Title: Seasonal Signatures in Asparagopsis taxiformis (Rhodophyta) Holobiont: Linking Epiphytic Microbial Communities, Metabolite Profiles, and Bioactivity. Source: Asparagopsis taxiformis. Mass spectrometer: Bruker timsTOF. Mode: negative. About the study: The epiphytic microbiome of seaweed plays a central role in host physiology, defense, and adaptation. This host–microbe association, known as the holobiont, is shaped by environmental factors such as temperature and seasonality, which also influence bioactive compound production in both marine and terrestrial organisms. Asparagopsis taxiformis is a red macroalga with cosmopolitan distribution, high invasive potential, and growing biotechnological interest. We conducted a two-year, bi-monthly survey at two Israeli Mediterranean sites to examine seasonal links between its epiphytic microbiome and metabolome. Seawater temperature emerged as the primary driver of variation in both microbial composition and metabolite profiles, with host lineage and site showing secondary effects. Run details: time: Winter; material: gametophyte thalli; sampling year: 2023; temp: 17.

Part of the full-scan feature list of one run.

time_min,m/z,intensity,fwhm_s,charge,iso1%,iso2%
6.37,676.6532,2.2e3,23,-,-,-
6.37,356.7182,2.0e3,26,-,-,-
6.37,374.8705,2.0e3,6,-,-,-
6.37,374.7527,2.0e3,51,-,-,-
6.37,674.6559,1.9e3,9,-,-,-
6.37,626.6981,1.4e3,6,-,-,-
6.37,386.7565,1.0e3,6,-,-,-
6.39,725.5088,5.0e3,5,1,35,66
6.39,683.5171,4.1e3,6,-,-,-
6.39,723.5108,3.6e3,5,-,-,-
6.39,782.4025,3.6e3,6,-,-,-
6.39,772.4132,3.4e3,6,-,-,-
6.39,294.9042,3.1e3,93,-,-,-
6.39,757.5342,2.2e3,7,-,-,-
6.39,121.0295,2.0e3,9,-,-,-
6.39,140.9784,2.0e3,98,-,-,-
6.39,755.5357,1.8e3,6,-,-,-
6.39,759.5295,1.8e3,6,-,-,-
6.39,490.6774,1.5e3,26,-,-,-
6.41,496.6718,5.4e3,47,-,-,-
6.41,681.5203,5.2e3,7,-,-,-
6.41,662.5130,4.8e3,8,-,-,-
6.41,670.5061,4.4e3,8,-,-,-
6.41,679.5205,4.1e3,5,-,-,-
6.41,410.7517,2.6e3,27,-,-,-
6.41,730.5076,2.0e3,5,-,-,-
6.41,350.8340,1.9e3,28,-,-,-
6.41,685.5178,1.8e3,5,-,-,-
6.41,603.6030,1.5e3,6,-,-,-
6.42,414.7477,6.3e3,37,-,-,-
6.42,542.6603,2.8e3,19,-,-,-
6.42,356.8997,1.4e3,7,-,-,-
6.42,648.6179,1.4e3,14,-,-,-
6.42,560.6695,1.4e3,7,-,-,-
6.44,412.7495,6.4e3,33,-,-,-
6.44,492.6753,5.4e3,42,-,-,-
6.44,640.5963,4.5e3,25,-,-,-
6.44,540.6624,3.5e3,15,-,-,-
6.44,416.7460,2.6e3,43,-,-,-
6.44,674.6393,2.3e3,16,-,-,-
